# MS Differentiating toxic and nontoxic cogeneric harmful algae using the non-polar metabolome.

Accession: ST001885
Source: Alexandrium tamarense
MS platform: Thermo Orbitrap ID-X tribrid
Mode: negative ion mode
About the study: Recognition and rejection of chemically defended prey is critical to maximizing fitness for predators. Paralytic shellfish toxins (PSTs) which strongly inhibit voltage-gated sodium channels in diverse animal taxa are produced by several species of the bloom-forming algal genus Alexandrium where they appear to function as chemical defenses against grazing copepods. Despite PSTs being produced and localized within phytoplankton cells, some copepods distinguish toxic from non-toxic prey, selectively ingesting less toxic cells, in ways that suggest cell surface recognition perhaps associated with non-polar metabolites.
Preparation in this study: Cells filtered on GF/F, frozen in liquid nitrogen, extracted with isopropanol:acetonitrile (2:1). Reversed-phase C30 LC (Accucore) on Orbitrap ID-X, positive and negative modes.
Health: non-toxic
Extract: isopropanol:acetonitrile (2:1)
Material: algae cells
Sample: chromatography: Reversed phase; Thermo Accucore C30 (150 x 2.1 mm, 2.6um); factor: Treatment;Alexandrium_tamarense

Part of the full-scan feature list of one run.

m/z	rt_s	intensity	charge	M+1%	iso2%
323.168	89	4.2e5	-	-	-
439.190	89	3.5e5	1	27	38
705.360	89	3.0e5	1	41	30
275.169	89	1.8e5	-	-	-
379.156	89	1.5e5	-	-	-
735.336	89	1.4e5	-	-	-
685.378	89	1.1e5	-	-	-
907.434	89	1.0e5	-	-	-
291.197	89	4.9e5	1	21	-
170.833	89	4.7e5	-	-	-
168.836	89	3.2e5	-	-	-
173.435	89	1.9e5	-	-	-
508.314	89	1.8e5	-	-	-
638.254	89	1.3e5	-	-	-
672.133	90	6.9e5	-	-	-
674.129	90	6.9e5	-	-	-
279.164	90	3.8e5	1	19	-
790.447	90	3.0e5	1	51	-
637.323	90	2.6e5	1	40	-
201.802	90	2.5e5	-	-	-
160.842	90	2.4e5	-	-	-
741.337	90	2.3e5	1	38	73
671.163	90	2.2e5	1	42	-
162.839	90	2.0e5	-	-	-
369.147	90	1.4e5	-	-	-
450.204	90	1.4e5	-	-	-
327.191	90	1.3e5	-	-	-
414.046	90	1.2e5	-	-	-
359.145	90	1.2e5	-	-	-
193.816	90	1.1e5	-	-	-
892.442	90	1.0e5	-	-	-
751.406	90	2.7e5	-	-	-
1011.536	90	2.1e5	1	63	-
550.270	90	1.9e5	-	-	-
291.161	90	1.6e5	-	-	-
826.468	90	1.1e5	-	-	-
958.523	90	1.0e5	-	-	-
671.328	90	1.0e5	-	-	-
821.473	91	5.9e5	1	45	-
601.356	91	3.5e5	1	57	-
671.200	91	1.6e5	1	65	-
429.192	91	1.4e5	-	-	-
643.289	91	1.2e5	-	-	-
629.227	91	1.2e5	-	-	-
1265.983	91	1.1e5	-	-	-
624.347	91	1.1e5	-	-	-
1335.765	91	1.1e5	1	101	-
475.198	91	1.1e5	-	-	-
324.172	91	1.0e5	-	-	-
688.425	91	4.9e5	1	34	-
422.255	91	3.8e5	1	27	-
312.168	91	2.4e5	-	-	-
893.400	91	1.9e5	-	-	-
725.379	91	1.6e5	-	-	-
420.230	91	1.5e5	-	-	-
741.368	91	1.5e5	1	56	-
635.317	91	1.4e5	-	-	-
275.202	92	4.5e5	1	25	-
825.463	92	2.1e5	-	-	-
721.365	92	1.9e5	1	49	-
376.249	92	1.9e5	-	-	-
653.382	92	1.7e5	-	-	-
536.233	92	1.4e5	-	-	-
1023.590	92	1.3e5	1	71	-
1038.500	92	1.0e5	-	-	-
1069.596	92	6.9e5	1	63	32
1025.479	92	3.3e5	1	71	-
623.344	92	3.0e5	-	-	-
669.383	92	2.2e5	1	55	-
339.199	92	2.2e5	-	-	-
1284.803	92	1.9e5	1	74	51
801.480	92	1.7e5	1	51	-
291.200	92	1.6e5	-	-	-
786.520	92	1.5e5	-	-	-
341.179	92	1.5e5	-	-	-
612.302	92	1.2e5	-	-	-
629.290	92	1.1e5	-	-	-
671.349	93	5.3e5	1	42	-
899.474	93	4.1e5	1	60	-
633.303	93	4.1e5	1	40	-
574.286	93	4.1e5	1	38	-
620.313	93	1.3e5	-	-	-
1059.567	93	1.1e5	1	70	-
669.279	93	1.1e5	-	-	-
314.168	94	3.1e5	-	-	-
653.318	94	2.9e5	1	40	-
512.295	94	2.8e5	-	-	-
747.281	94	2.3e5	1	46	-
685.179	94	1.4e5	-	-	-
315.254	94	1.2e5	-	-	-
721.366	94	1.1e5	-	-	-
1233.840	94	1.0e5	-	-	-
540.749	94	3.1e5	1	24	-
560.343	94	3.0e5	1	26	-
1217.860	94	2.9e5	1	66	41
544.745	94	2.8e5	-	-	-
354.203	94	2.8e5	-	-	-
401.254	94	1.5e5	-	-	-
933.434	94	1.4e5	-	-	-
865.499	94	1.3e5	1	53	-
391.001	94	1.1e5	-	-	-
405.228	95	3.4e5	1	31	-
574.320	95	3.2e5	1	25	-
951.690	95	2.4e5	1	72	-
353.233	95	1.9e5	-	-	-
1118.664	95	1.9e5	1	57	-
872.536	95	1.7e5	-	-	-
490.243	95	1.3e5	-	-	-
413.270	95	4.7e5	1	33	-
941.661	95	3.4e5	1	64	-
481.258	95	1.7e5	-	-	-
383.280	95	1.6e5	-	-	-
527.287	95	1.4e5	1	32	-
538.751	95	1.1e5	-	-	-
542.747	96	4.6e5	1	14	-
752.410	96	1.5e5	-	-	-
342.215	96	1.1e5	-	-	-
1067.701	96	3.8e5	1	60	24
359.222	96	2.1e5	-	-	-
881.418	96	2.0e5	1	56	-
355.285	96	1.9e5	-	-	-
1065.667	96	1.4e5	1	102	-
463.217	96	1.2e5	-	-	-
787.523	96	1.1e5	-	-	-
861.428	96	1.1e5	-	-	-
422.230	97	3.1e5	-	-	-
873.428	97	1.6e5	-	-	-
641.189	97	1.2e5	1	53	-
477.271	97	6.1e5	-	-	-
341.212	97	3.5e5	-	-	-
590.354	97	2.2e5	1	33	-
221.155	97	1.1e5	-	-	-
344.231	98	3.1e5	-	-	-
618.960	98	2.6e5	-	-	-
693.349	98	1.6e5	-	-	-
660.375	98	1.4e5	-	-	-
355.168	98	1.3e5	-	-	-
339.199	98	5.1e5	-	-	-
1023.517	98	3.6e5	-	-	-
655.333	98	2.9e5	-	-	-
667.333	98	2.5e5	1	45	-
707.344	98	2.5e5	1	63	-
883.434	98	1.7e5	1	51	-
861.410	99	3.5e5	-	-	-
696.368	99	1.3e5	-	-	-
487.020	99	1.0e5	-	-	-
249.150	100	3.7e5	1	20	-
618.960	100	3.0e5	1	17	-
295.228	100	1.2e5	-	-	-
323.013	100	1.1e5	-	-	-
618.385	100	1.1e5	-	-	-
629.258	100	1.0e5	-	-	-
895.434	100	6.5e5	1	60	11
294.182	100	1.9e5	-	-	-
566.354	100	1.7e5	-	-	-
749.375	100	1.1e5	-	-	-
861.464	101	1.6e5	-	-	-
736.323	101	1.2e5	-	-	-
845.433	101	1.1e5	-	-	-
435.312	101	3.7e5	1	29	-
337.184	101	2.7e5	1	27	-
720.345	101	1.8e5	1	60	-
690.386	101	1.4e5	-	-	-
532.350	101	1.3e5	-	-	-
466.295	101	1.3e5	-	-	-
674.352	102	5.4e5	1	33	-
598.333	102	4.9e5	1	33	-
695.365	102	3.2e5	-	-	-
450.257	102	3.2e5	-	-	-
771.381	102	2.9e5	1	41	-
799.376	102	1.8e5	1	39	-
661.338	102	1.7e5	1	49	-
353.215	102	1.2e5	-	-	-
422.328	102	1.1e5	-	-	-
610.375	102	1.1e5	-	-	-
1235.720	102	1.1e5	-	-	-
651.300	102	6.6e5	1	40	-
381.264	102	1.5e5	-	-	-
464.256	102	1.3e5	-	-	-
586.321	102	1.1e5	-	-	-
1144.680	103	6.0e5	1	75	32
1447.918	103	2.2e5	1	89	57
788.975	103	1.4e5	-	-	-
574.287	103	1.4e5	-	-	-
501.287	103	1.3e5	-	-	-
854.546	103	2.9e5	1	40	-
1729.099	103	1.6e5	1	95	99
301.217	103	1.1e5	-	-	-
451.260	103	1.1e5	-	-	-
774.452	104	5.2e5	1	50	11
441.253	104	4.9e5	1	23	-
323.190	104	1.4e5	-	-	-
575.280	104	1.2e5	-	-	-
1212.743	104	1.0e5	-	-	-
831.494	104	1.0e5	-	-	-
863.426	105	4.6e5	-	-	-
485.280	105	4.4e5	1	26	-
357.207	105	4.3e5	1	33	-
573.283	105	3.9e5	-	-	-
697.290	105	3.0e5	1	39	-
506.303	105	2.0e5	-	-	-
277.145	105	1.6e5	-	-	-
537.308	105	1.5e5	1	43	-
683.400	105	1.1e5	-	-	-
689.354	105	1.1e5	-	-	-
619.019	105	1.0e5	-	-	-
608.243	105	1.8e5	-	-	-
839.499	105	1.5e5	-	-	-
378.241	105	1.3e5	-	-	-
711.267	106	3.9e5	1	46	-
861.464	106	3.7e5	-	-	-
651.376	106	3.6e5	1	34	-
703.380	106	2.4e5	1	39	-
529.306	106	2.4e5	1	26	-
387.026	106	1.0e5	-	-	-
666.386	106	6.8e5	1	40	-
340.203	106	4.5e5	1	14	-
327.188	106	2.4e5	1	21	-
231.932	106	2.3e5	-	-	-
595.312	106	1.9e5	-	-	-
653.301	106	1.4e5	-	-	-
297.244	107	5.0e5	1	22	-
837.431	107	4.4e5	1	51	-
250.145	107	3.7e5	-	-	-
573.331	107	2.6e5	-	-	-
971.535	107	2.3e5	1	69	-
1139.635	107	1.6e5	1	53	-
642.386	107	1.6e5	-	-	-
447.221	107	1.4e5	-	-	-
341.004	107	1.3e5	-	-	-
392.247	107	4.9e5	1	25	-
170.833	107	3.0e5	-	-	-
172.830	107	2.3e5	-	-	-
369.301	107	2.3e5	-	-	-
393.172	107	1.8e5	-	-	-
617.357	107	1.3e5	-	-	-
200.859	107	1.2e5	-	-	-
520.350	108	6.3e5	1	31	-
789.483	108	4.5e5	1	39	-
877.459	108	4.4e5	-	-	-
719.365	108	3.8e5	1	42	19
993.507	108	2.7e5	1	58	20
399.254	108	1.9e5	-	-	-
243.197	108	1.7e5	-	-	-
463.292	108	1.7e5	-	-	-
168.836	108	1.6e5	-	-	-
1053.511	108	1.3e5	1	72	-
153.868	108	1.2e5	-	-	-
806.329	108	1.1e5	-	-	-
623.273	108	2.4e5	1	35	-
499.269	108	2.1e5	1	33	53
577.284	108	1.8e5	-	-	-
909.450	108	1.6e5	-	-	-
523.350	108	1.1e5	-	-	-
1039.513	109	3.9e5	1	77	-
635.307	109	3.5e5	1	38	-
558.364	109	2.1e5	-	-	-
664.373	109	1.1e5	-	-	-
423.007	109	1.1e5	-	-	-
803.499	109	1.1e5	-	-	-
347.222	109	1.0e5	-	-	-
731.365	110	4.9e5	1	51	-
877.459	110	4.4e5	-	-	-
805.326	110	2.2e5	-	-	-
741.260	110	1.7e5	1	54	80
675.248	110	1.7e5	-	-	-
458.124	110	1.3e5	-	-	-
291.008	110	1.2e5	-	-	-
668.957	110	1.2e5	-	-	-
1057.479	110	1.1e5	-	-	-
697.384	110	1.1e5	-	-	-
341.179	110	1.0e5	-	-	-
608.380	110	4.9e5	1	37	-
571.288	110	3.8e5	1	23	-
515.266	110	3.0e5	1	31	-
369.207	110	3.0e5	-	-	-
367.216	110	2.3e5	1	26	-
409.215	110	1.7e5	-	-	-
629.258	110	1.7e5	1	34	-
349.205	110	1.5e5	-	-	-
341.269	110	1.3e5	-	-	-
561.270	110	1.2e5	-	-	-
977.512	110	1.2e5	1	56	-
551.243	110	1.1e5	-	-	-
367.285	111	1.8e5	-	-	-
721.380	111	1.7e5	-	-	-
830.442	111	1.3e5	-	-	-
1025.524	111	1.2e5	-	-	-
658.417	111	1.2e5	-	-	-
1059.494	111	1.1e5	1	62	-
813.443	111	1.0e5	-	-	-
784.994	111	2.0e5	-	-	-
1050.537	111	1.9e5	1	73	-
504.072	111	1.8e5	-	-	-
502.074	111	1.8e5	-	-	-
441.265	111	1.8e5	-	-	-
973.426	111	1.5e5	-	-	-
663.427	111	1.4e5	-	-	-
921.449	111	1.3e5	1	71	-
405.016	111	1.1e5	-	-	-
725.379	112	5.6e5	1	37	-
756.433	112	3.7e5	1	49	-
671.200	112	2.7e5	-	-	-
898.971	112	1.8e5	-	-	-
1665.957	112	1.2e5	-	-	-
418.263	112	4.3e5	1	18	-
861.434	112	3.0e5	1	23	-
849.420	112	2.8e5	1	57	36
659.236	112	1.4e5	1	62	-
1003.491	112	1.1e5	1	78	-
519.274	113	4.7e5	1	32	-
831.454	113	3.5e5	-	-	-
362.237	113	3.1e5	-	-	-
829.438	113	2.6e5	-	-	-
602.352	113	2.5e5	-	-	-
701.210	113	2.0e5	1	48	-
1174.547	113	1.9e5	-	-	-
416.338	113	1.6e5	-	-	-
1279.354	113	1.2e5	-	-	-
847.358	113	1.0e5	-	-	-
826.460	113	4.4e5	1	52	-
875.444	113	4.3e5	1	53	-
1049.533	113	3.8e5	-	-	-
524.337	113	3.6e5	1	26	-
824.447	113	3.6e5	1	45	-
1023.732	113	3.2e5	1	59	-
474.344	113	3.1e5	1	28	-
541.279	113	2.5e5	1	47	-
923.465	113	2.5e5	1	49	-
419.302	113	2.3e5	-	-	-
673.338	113	2.0e5	1	48	-
723.305	113	1.4e5	-	-	-
403.195	113	1.2e5	-	-	-
824.546	113	1.2e5	-	-	-
639.173	113	1.1e5	-	-	-
1079.196	113	1.1e5	-	-	-
627.338	113	1.1e5	-	-	-
295.228	113	1.0e5	-	-	-
1158.551	114	4.4e5	1	64	37
338.208	114	3.7e5	-	-	-
711.487	114	3.2e5	1	56	-
411.242	114	2.3e5	-	-	-
695.367	114	2.3e5	-	-	-
159.975	114	2.2e5	-	-	-
851.436	114	2.1e5	1	56	-
587.268	114	1.5e5	-	-	-
599.299	114	1.4e5	-	-	-
865.415	114	1.3e5	-	-	-
905.437	114	1.2e5	-	-	-
897.387	114	1.2e5	-	-	-
885.397	114	1.1e5	-	-	-
629.225	115	4.3e5	1	48	20
1155.666	115	3.2e5	1	94	36
829.570	115	2.8e5	-	-	-
864.429	115	2.7e5	1	23	-
1263.360	115	2.6e5	1	118	59
889.441	115	2.3e5	1	50	-
713.503	115	2.3e5	1	32	-
1097.718	115	1.8e5	1	94	-
735.396	115	1.5e5	1	54	-
867.431	115	1.2e5	-	-	-
895.473	115	1.0e5	-	-	-
935.465	115	6.1e5	1	52	17
835.416	115	4.0e5	1	52	-
757.511	115	3.4e5	1	40	-
903.530	115	3.3e5	1	78	-
637.323	115	3.3e5	1	29	-
1171.662	115	2.8e5	-	-	-
869.548	115	2.5e5	1	47	-
823.542	115	2.4e5	-	-	-
737.172	115	2.3e5	1	67	-
671.474	115	2.1e5	1	60	-
879.421	115	1.9e5	1	68	-
899.403	115	1.9e5	1	58	-
862.413	115	1.9e5	-	-	-
783.162	115	1.8e5	1	69	-
683.433	115	1.8e5	-	-	-
455.269	115	1.8e5	-	-	-
847.404	115	1.7e5	1	30	-
1187.613	115	1.4e5	1	57	-
1051.473	115	1.3e5	-	-	-
1011.681	115	1.3e5	1	95	-
877.406	115	1.2e5	-	-	-
735.487	115	1.1e5	-	-	-
353.215	116	4.2e5	-	-	-
1151.636	116	3.8e5	1	62	-
891.457	116	3.7e5	1	52	-
969.433	116	3.1e5	1	67	-
1169.646	116	3.0e5	1	59	-
455.244	116	2.5e5	-	-	-
966.387	116	2.3e5	-	-	-
979.381	116	2.2e5	1	44	-
961.392	116	2.2e5	1	51	-
303.200	116	2.0e5	-	-	-
832.457	116	1.9e5	-	-	-
897.442	116	1.9e5	1	46	-
1335.586	116	1.7e5	1	92	-
1189.628	116	1.6e5	1	82	-
463.286	116	1.6e5	-	-	-
803.423	116	1.3e5	-	-	-
